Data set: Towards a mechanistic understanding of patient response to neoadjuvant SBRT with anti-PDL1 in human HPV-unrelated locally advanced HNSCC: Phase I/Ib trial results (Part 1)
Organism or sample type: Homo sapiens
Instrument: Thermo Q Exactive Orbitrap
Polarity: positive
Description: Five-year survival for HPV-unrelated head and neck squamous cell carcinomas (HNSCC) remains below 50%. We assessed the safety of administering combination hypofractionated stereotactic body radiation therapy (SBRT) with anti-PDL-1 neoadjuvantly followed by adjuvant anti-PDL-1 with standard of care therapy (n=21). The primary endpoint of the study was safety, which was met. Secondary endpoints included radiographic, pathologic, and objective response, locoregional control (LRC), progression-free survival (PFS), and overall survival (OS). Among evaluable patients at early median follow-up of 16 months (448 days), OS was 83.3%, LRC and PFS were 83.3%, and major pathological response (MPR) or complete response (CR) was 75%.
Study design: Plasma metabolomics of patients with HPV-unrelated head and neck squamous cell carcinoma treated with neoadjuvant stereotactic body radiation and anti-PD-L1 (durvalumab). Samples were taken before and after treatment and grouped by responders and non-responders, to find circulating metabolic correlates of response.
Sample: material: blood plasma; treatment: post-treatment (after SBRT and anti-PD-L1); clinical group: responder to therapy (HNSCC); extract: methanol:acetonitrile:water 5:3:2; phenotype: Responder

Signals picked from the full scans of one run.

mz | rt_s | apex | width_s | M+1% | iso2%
156.065 | 236 | 5.8e4 | 12 | - | -
338.017 | 236 | 5.5e4 | 10 | - | -
196.024 | 236 | 5.2e4 | 7 | - | -
71.061 | 236 | 3.5e4 | 2 | - | -
88.113 | 236 | 3.5e4 | 3 | - | -
81.071 | 236 | 3.4e4 | 3 | - | -
364.044 | 236 | 2.7e4 | 3 | - | -
70.013 | 236 | 5.9e4 | 8 | - | -
121.040 | 236 | 3.8e4 | 3 | - | -
174.128 | 236 | 3.6e4 | 2 | - | -
135.080 | 236 | 3.3e4 | 2 | - | -
102.067 | 236 | 1.8e5 | 22 | - | -
339.038 | 236 | 4.8e4 | 9 | - | -
153.066 | 236 | 4.6e4 | 8 | - | -
81.018 | 236 | 4.0e4 | 3 | - | -
74.033 | 236 | 3.1e4 | 3 | - | -
131.053 | 237 | 8.6e4 | 14 | - | -
293.007 | 237 | 6.9e4 | 9 | - | -
173.078 | 237 | 5.4e4 | 9 | - | -
140.034 | 237 | 3.8e4 | 4 | - | -
157.134 | 237 | 3.6e4 | 4 | - | -
91.028 | 237 | 3.7e4 | 2 | - | -
127.112 | 237 | 3.3e4 | 3 | - | -
98.985 | 237 | 2.0e5 | 31 | - | -
178.084 | 237 | 1.6e5 | 10 | - | -
118.065 | 237 | 7.2e4 | 28 | - | -
269.211 | 237 | 5.5e4 | 7 | - | -
518.094 | 237 | 5.0e4 | 9 | - | -
91.505 | 237 | 3.3e4 | 3 | - | -
110.522 | 238 | 1.5e5 | 1 | - | -
350.015 | 238 | 9.6e4 | 7 | - | -
131.024 | 238 | 8.1e4 | 2 | - | -
354.040 | 238 | 5.6e4 | 13 | - | -
156.984 | 238 | 5.5e4 | 9 | - | -
141.051 | 238 | 4.3e4 | 6 | - | -
241.216 | 238 | 3.4e4 | 4 | - | -
122.097 | 238 | 3.1e4 | 3 | - | -
175.511 | 238 | 1.3e5 | 10 | - | -
172.097 | 238 | 5.1e4 | 5 | - | -
332.206 | 238 | 5.1e4 | 20 | - | -
156.102 | 238 | 3.8e4 | 4 | - | -
110.522 | 239 | 1.0e5 | 3 | - | -
212.986 | 239 | 9.4e4 | 6 | - | -
363.996 | 239 | 6.2e4 | 11 | - | -
141.091 | 239 | 3.8e4 | 1 | - | -
89.009 | 239 | 2.6e5 | 5 | - | -
110.023 | 239 | 2.1e5 | 7 | - | -
98.014 | 239 | 1.8e5 | 5 | - | -
196.993 | 239 | 1.2e5 | 16 | - | -
195.020 | 239 | 1.1e5 | 7 | - | -
82.639 | 239 | 8.5e4 | 4 | - | -
171.076 | 239 | 7.8e4 | 19 | - | -
83.082 | 239 | 6.5e4 | 5 | - | -
175.071 | 239 | 4.3e4 | 10 | - | -
567.114 | 239 | 4.2e4 | 6 | - | -
379.990 | 239 | 4.1e4 | 4 | - | -
343.017 | 240 | 2.5e5 | 13 | - | -
318.060 | 240 | 1.5e5 | 15 | - | -
100.051 | 240 | 1.0e5 | 19 | - | -
171.959 | 240 | 9.3e4 | 7 | - | -
330.033 | 240 | 9.0e4 | 13 | - | -
340.020 | 240 | 7.8e4 | 12 | - | -
383.965 | 240 | 7.8e4 | 13 | - | -
147.113 | 240 | 6.6e4 | 9 | - | -
125.964 | 240 | 5.2e4 | 16 | - | -
140.962 | 240 | 5.1e4 | 1 | - | -
105.111 | 240 | 5.0e4 | 2 | - | -
121.040 | 240 | 4.3e4 | 2 | - | -
155.081 | 240 | 4.3e4 | 2 | - | -
237.511 | 240 | 4.2e4 | 2 | - | -
224.128 | 240 | 4.1e4 | 10 | - | -
150.988 | 240 | 3.5e4 | 2 | - | -
160.097 | 240 | 3.3e4 | 2 | - | -
152.036 | 240 | 3.1e4 | 2 | - | -
191.102 | 240 | 2.6e5 | 16 | - | -
112.967 | 240 | 2.5e5 | 4 | - | -
179.091 | 240 | 1.6e5 | 14 | - | -
154.967 | 240 | 1.3e5 | 16 | - | -
323.980 | 240 | 1.3e5 | 6 | - | -
343.046 | 240 | 1.0e5 | 4 | - | -
464.083 | 240 | 8.4e4 | 6 | - | -
310.022 | 240 | 5.8e4 | 12 | - | -
356.010 | 240 | 5.3e4 | 7 | - | -
558.065 | 240 | 4.8e4 | 2 | - | -
159.083 | 240 | 4.7e4 | 7 | - | -
179.991 | 240 | 4.4e4 | 10 | - | -
166.528 | 240 | 4.0e4 | 4 | - | -
327.034 | 240 | 3.9e4 | 4 | - | -
594.158 | 240 | 3.7e4 | 9 | - | -
281.247 | 240 | 3.7e4 | 4 | - | -
194.027 | 240 | 2.3e5 | 4 | - | -
173.514 | 240 | 2.2e5 | 3 | - | -
523.092 | 240 | 8.8e4 | 5 | - | -
658.224 | 240 | 5.4e4 | 11 | - | -
241.050 | 240 | 5.2e4 | 6 | - | -
116.082 | 240 | 4.9e4 | 10 | - | -
115.087 | 240 | 4.0e4 | 4 | - | -
141.051 | 240 | 3.6e4 | 2 | - | -
83.040 | 241 | 9.0e4 | 6 | - | -
84.067 | 241 | 7.6e4 | 3 | - | -
196.997 | 241 | 5.9e4 | 12 | - | -
70.041 | 241 | 4.9e4 | 4 | - | -
103.039 | 241 | 4.0e4 | 5 | - | -
269.210 | 241 | 5.6e4 | 3 | - | -
233.077 | 241 | 3.7e4 | 5 | - | -
290.308 | 242 | 2.3e5 | 4 | - | -
83.486 | 242 | 1.0e5 | 6 | - | -
82.639 | 242 | 9.7e4 | 3 | - | -
244.014 | 242 | 8.2e4 | 8 | - | -
103.059 | 242 | 6.5e4 | 13 | - | -
388.019 | 242 | 4.7e4 | 18 | - | -
509.189 | 242 | 4.6e4 | 6 | - | -
146.053 | 242 | 4.6e4 | 2 | - | -
391.284 | 242 | 3.8e4 | 4 | - | -
126.092 | 242 | 3.0e4 | 2 | - | -
295.927 | 242 | 2.3e5 | 5 | - | -
285.040 | 243 | 1.0e5 | 9 | - | -
127.972 | 243 | 5.3e4 | 11 | - | -
171.138 | 243 | 3.9e4 | 2 | - | -
167.070 | 243 | 3.7e4 | 4 | - | -
682.015 | 243 | 3.6e4 | 4 | - | -
175.514 | 243 | 1.4e5 | 8 | - | -
447.117 | 243 | 4.9e4 | 11 | - | -
662.057 | 243 | 4.5e4 | 5 | - | -
125.096 | 243 | 3.9e4 | 4 | - | -
172.977 | 243 | 3.9e4 | 5 | - | -
167.081 | 243 | 3.7e4 | 3 | - | -
162.076 | 243 | 3.5e4 | 2 | - | -
180.065 | 243 | 3.4e4 | 3 | - | -
87.081 | 244 | 5.0e4 | 9 | - | -
196.523 | 244 | 1.4e5 | 9 | - | -
536.165 | 244 | 2.4e5 | 25 | 39 | -
634.105 | 244 | 1.7e5 | 10 | - | -
476.952 | 244 | 8.0e4 | 8 | - | -
584.205 | 244 | 7.9e4 | 16 | - | -
687.016 | 244 | 6.2e4 | 9 | - | -
105.043 | 244 | 5.5e4 | 3 | - | -
299.062 | 244 | 5.2e4 | 5 | - | -
704.211 | 244 | 4.3e4 | 4 | - | -
258.030 | 245 | 7.7e4 | 10 | - | -
186.131 | 245 | 4.7e4 | 12 | - | -
75.101 | 245 | 4.1e4 | 7 | - | -
158.037 | 245 | 2.5e5 | 27 | - | -
676.046 | 245 | 1.4e5 | 10 | - | -
236.090 | 245 | 1.3e5 | 18 | - | -
300.024 | 245 | 1.1e5 | 7 | - | -
146.045 | 245 | 9.1e4 | 5 | - | -
110.522 | 245 | 8.9e4 | 4 | - | -
299.055 | 245 | 6.6e4 | 6 | - | -
379.793 | 245 | 6.6e4 | 10 | - | -
465.128 | 245 | 5.4e4 | 9 | - | -
83.040 | 245 | 5.4e4 | 9 | - | -
557.174 | 245 | 4.8e4 | 3 | - | -
217.105 | 245 | 4.3e4 | 4 | - | -
114.063 | 245 | 4.2e4 | 4 | - | -
203.102 | 245 | 4.2e4 | 4 | - | -
520.093 | 245 | 4.1e4 | 3 | - | -
383.982 | 245 | 2.5e5 | 7 | - | -
124.039 | 245 | 2.4e5 | 8 | - | -
674.076 | 245 | 2.4e5 | 6 | - | -
660.082 | 245 | 1.7e5 | 9 | 28 | -
190.071 | 245 | 1.7e5 | 26 | - | -
609.145 | 245 | 1.7e5 | 4 | 38 | -
354.012 | 245 | 1.5e5 | 5 | - | -
178.550 | 245 | 1.5e5 | 5 | - | -
872.184 | 245 | 1.5e5 | 4 | - | -
814.178 | 245 | 1.4e5 | 6 | - | -
295.932 | 245 | 1.3e5 | 2 | - | -
263.086 | 245 | 1.3e5 | 17 | - | -
689.015 | 245 | 1.2e5 | 6 | - | -
240.180 | 245 | 1.1e5 | 4 | - | -
353.010 | 245 | 9.9e4 | 4 | - | -
324.002 | 245 | 9.2e4 | 12 | - | -
146.117 | 245 | 8.8e4 | 2 | - | -
248.095 | 245 | 7.5e4 | 14 | - | -
470.988 | 245 | 6.8e4 | 10 | - | -
676.073 | 245 | 6.6e4 | 7 | - | -
227.485 | 245 | 6.4e4 | 10 | - | -
323.020 | 245 | 6.2e4 | 6 | - | -
479.046 | 245 | 6.2e4 | 10 | - | -
365.996 | 245 | 5.9e4 | 8 | - | -
538.163 | 245 | 5.9e4 | 20 | - | -
712.992 | 245 | 5.4e4 | 6 | - | -
146.060 | 245 | 4.5e4 | 12 | - | -
109.076 | 245 | 4.4e4 | 6 | - | -
155.081 | 245 | 4.3e4 | 4 | - | -
287.149 | 245 | 4.3e4 | 1 | - | -
159.036 | 245 | 3.7e4 | 8 | - | -
73.399 | 245 | 3.6e4 | 5 | - | -
363.035 | 246 | 1.8e5 | 8 | - | -
94.546 | 246 | 1.5e5 | 7 | - | -
98.072 | 246 | 9.0e4 | 14 | - | -
696.014 | 246 | 6.2e4 | 6 | - | -
112.087 | 246 | 5.6e4 | 7 | - | -
158.117 | 246 | 4.8e4 | 6 | - | -
204.086 | 246 | 4.5e4 | 43 | - | -
213.185 | 246 | 4.4e4 | 5 | - | -
91.028 | 246 | 4.0e4 | 3 | - | -
151.075 | 246 | 3.7e4 | 4 | - | -
123.081 | 246 | 3.1e4 | 3 | - | -
